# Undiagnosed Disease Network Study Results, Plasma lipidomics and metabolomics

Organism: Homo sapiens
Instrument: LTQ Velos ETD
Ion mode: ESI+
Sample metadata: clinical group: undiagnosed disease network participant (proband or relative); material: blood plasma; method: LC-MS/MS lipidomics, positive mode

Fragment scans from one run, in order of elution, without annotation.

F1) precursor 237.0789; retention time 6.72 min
104.0803|45
104.9928|8
107.0059|3
109.0577|5
113.0656|3
122.8994|5
125.0443|3
131.0201|3
137.0899|11
139.1107|4
148.8645|2
153.0445|7
161.0996|6
163.1804|5
171.1053|10
177.1020|7
178.9461|9
191.2325|10
194.8881|2
204.0206|2
207.9212|3
209.0149|13
219.0111|100

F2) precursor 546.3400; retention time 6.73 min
104.1068|44
105.1100|12
184.0732|100
185.0769|39
186.0776|24
528.3362|11
546.3458|49

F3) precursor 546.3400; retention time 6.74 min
183.9897|33
185.0150|11
186.0202|4
526.3566|4
527.3079|82
528.2776|100
529.2635|33

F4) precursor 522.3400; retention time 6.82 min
104.1068|43
105.1101|14
184.0732|100
185.0769|38
186.0777|26
504.3349|11
522.3458|29

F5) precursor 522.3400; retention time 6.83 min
184.0760|27
185.0626|10
186.1313|5
502.3823|4
503.3495|31
504.3329|100

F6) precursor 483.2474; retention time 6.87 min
104.1068|38
105.1102|3
146.9818|23
184.0733|96
185.0770|6
299.2581|2
337.2738|12
439.2221|3
464.3137|11
465.3175|3
483.2480|100

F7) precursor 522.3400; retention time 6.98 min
104.1068|41
105.1101|15
125.0001|2
167.9796|5
184.0733|100
185.0770|39
186.0777|28
339.2817|2
461.2039|23
504.3344|11
522.3459|31

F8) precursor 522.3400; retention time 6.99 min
183.9874|16
185.0030|7
186.0124|5
461.1299|13
502.2570|4
503.5492|6
504.2692|100

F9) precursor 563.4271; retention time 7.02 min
247.1669|13
283.1880|2
339.2505|100
563.4281|33

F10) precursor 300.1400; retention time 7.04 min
72.0891|3
108.0780|7
122.0547|4
138.0706|5
145.1109|4
152.1107|16
164.9688|4
167.8813|2
173.0880|7
175.0561|2
176.0692|7
188.1286|9
194.2383|10
205.2502|10
207.0469|13
223.9856|4
226.0905|27
229.8589|12
240.2337|19
241.0461|15
242.2727|11
254.2351|14
255.1362|5
257.1311|10
258.2366|22
264.3231|14
265.0132|12
269.9616|4
272.0479|27
282.2394|62
283.1537|100

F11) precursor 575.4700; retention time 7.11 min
184.0116|2
279.1798|4
373.2878|9
377.2696|4
387.3716|2
389.2834|6
425.2965|2
427.2987|3
433.3413|3
445.3193|4
459.3390|2
461.3199|8
463.3191|7
465.2987|7
521.3853|10
539.3940|27
557.3903|100

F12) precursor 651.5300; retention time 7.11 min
163.1117|10
219.1742|100
539.1955|6
595.2581|55

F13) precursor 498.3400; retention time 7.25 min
104.1067|4
184.0732|100
185.0768|39
186.0777|30
480.3335|3
498.3434|4

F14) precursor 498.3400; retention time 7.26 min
184.0262|86
185.0184|39
186.0197|23
478.3363|5
479.3186|34
480.2981|100

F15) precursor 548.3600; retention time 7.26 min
104.1068|38
105.1101|11
184.0732|100
185.0769|33
186.0776|23
530.3520|9
548.3603|23

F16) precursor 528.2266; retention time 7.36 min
96.0805|100
184.0733|5
469.2711|3
528.2272|14

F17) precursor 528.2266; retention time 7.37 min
121.0598|3
180.8843|2
184.0362|45
215.0323|7
241.0965|38
258.0128|5
271.1855|9
300.1028|3
313.2327|3
320.9869|3
322.0608|22
327.2315|4
328.2356|3
329.1598|4
335.1721|4
376.9864|30
378.1155|100
387.2664|37
392.3451|4
393.1876|3
416.1205|5
425.5181|2
430.1783|3
433.1272|37
448.1747|52
464.4383|4
466.2173|6
467.2615|3
468.2774|5
469.1814|48
472.0469|98
484.2788|6
485.2788|3
509.4944|14
510.2886|95
511.3341|12

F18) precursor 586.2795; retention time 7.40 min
305.0814|3
306.2317|2
361.2769|13
362.1620|4
488.2511|2
501.2519|2
528.1270|100
567.3160|13
568.3607|14
569.3959|4
577.2026|3

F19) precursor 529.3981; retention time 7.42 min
96.0805|3
104.1067|4
184.0732|100
185.0768|24
512.3905|3

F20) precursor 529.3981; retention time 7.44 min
184.0240|100
185.0133|20
511.3723|33
512.3576|83

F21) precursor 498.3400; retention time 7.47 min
104.1068|42
105.1102|14
184.0733|100
185.0769|36
186.0777|24
479.3322|2
480.3352|10
498.3455|28

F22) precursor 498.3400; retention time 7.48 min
104.0310|10
105.0793|4
184.0259|35
185.0209|14
186.0345|7
478.3457|5
479.2981|85
480.2860|100

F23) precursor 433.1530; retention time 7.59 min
158.9739|2
215.1815|13
222.9758|11
243.0876|2
245.0728|10
271.1756|8
279.0515|32
320.9596|30
335.1075|67
377.0025|100
414.2523|3
415.3355|4

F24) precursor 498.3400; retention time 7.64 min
104.1068|44
105.1101|15
106.1105|2
184.0733|100
185.0770|41
186.0776|31
315.2792|3
480.3351|9
498.3453|19

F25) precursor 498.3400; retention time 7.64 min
104.0341|6
105.1127|3
184.0316|24
184.9964|10
186.0237|6
478.2500|5
479.2970|35
480.2794|100

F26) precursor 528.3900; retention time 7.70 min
104.1066|36
156.0592|8
184.0735|100
263.3213|7
423.3288|7
469.9867|8
479.7271|8
488.5719|8
499.1131|8

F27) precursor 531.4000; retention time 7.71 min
104.1068|49
105.1101|17
184.0733|100
185.0770|37
186.0777|27
348.3382|2
513.3944|17
531.4052|90

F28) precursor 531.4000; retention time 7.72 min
184.0388|26
185.0487|9
186.1047|6
511.4205|5
512.4191|47
513.3864|100

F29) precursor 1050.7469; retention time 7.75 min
104.1069|58
124.9999|3
184.0734|100
258.1102|3
504.3457|10
511.3891|11
522.3562|58
529.3995|61

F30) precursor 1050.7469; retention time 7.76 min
504.3187|16
511.3821|16
522.3203|99
529.3313|100
536.3483|6
543.3721|6
625.4069|25
632.4679|24
991.6092|2

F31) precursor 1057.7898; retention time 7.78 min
104.1068|55
124.9996|3
184.0732|91
258.1104|3
346.3329|2
511.3888|16
529.3990|100

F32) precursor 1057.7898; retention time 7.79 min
511.3726|16
528.4363|2
529.3803|100
530.3335|3
543.3459|7
632.4579|25

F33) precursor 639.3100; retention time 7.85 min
337.0237|3
338.0268|3
339.0280|2
393.0862|4
394.0899|8
395.0916|7
471.1237|3
526.1841|13
527.1865|27
582.2463|22
583.2487|100
639.3123|18

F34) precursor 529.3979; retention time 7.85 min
104.1068|39
105.1101|10
184.0732|100
185.0768|22
347.3365|3
512.3914|11

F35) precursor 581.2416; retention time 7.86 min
147.1172|6
189.1643|2
239.0473|5
295.1100|3
337.0245|30
338.0278|2
393.0873|47
394.0906|5
469.1187|18
470.1227|3
525.1815|80
526.1851|16
581.2443|100

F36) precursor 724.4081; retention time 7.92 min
184.1196|9
205.1897|7
343.3510|13
369.3649|7
381.3604|5
407.2791|2
443.2626|3
455.2014|7
524.4136|2
563.6288|11
577.6141|7
580.7134|25
594.4080|8
618.3880|9
621.0674|6
628.7156|15
637.6854|100
638.4238|58
646.6985|29
650.4561|7
659.4273|34
665.2929|13
677.3342|40
688.5153|10
689.2930|6
690.3790|8
706.7515|20

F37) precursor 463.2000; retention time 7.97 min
161.0363|7
163.0519|16
165.0675|3
177.0677|7
179.0470|9
193.0625|44
197.0573|4
211.0730|7
243.0181|4
257.0338|100
431.1752|2
463.2010|80

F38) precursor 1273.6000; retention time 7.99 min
101.9836|6
128.0538|5
147.9286|5
219.8985|5
276.9435|6
393.0856|8
401.2565|5
439.8318|6
469.0811|12
525.1906|24
581.2426|100
637.3032|32
825.3769|6
874.2079|5
874.4609|6
975.7572|6
983.0576|5
1204.7108|5
1271.0767|5

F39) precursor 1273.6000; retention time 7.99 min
469.0466|3
525.1454|17
581.1397|44
637.1945|100

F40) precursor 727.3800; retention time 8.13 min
137.0984|2
200.9341|2
369.1828|11
406.7430|2
458.9569|2
525.1548|2
557.2057|8
566.9711|2
587.2769|2
613.2682|38
669.3320|100
675.2292|2
727.3868|26
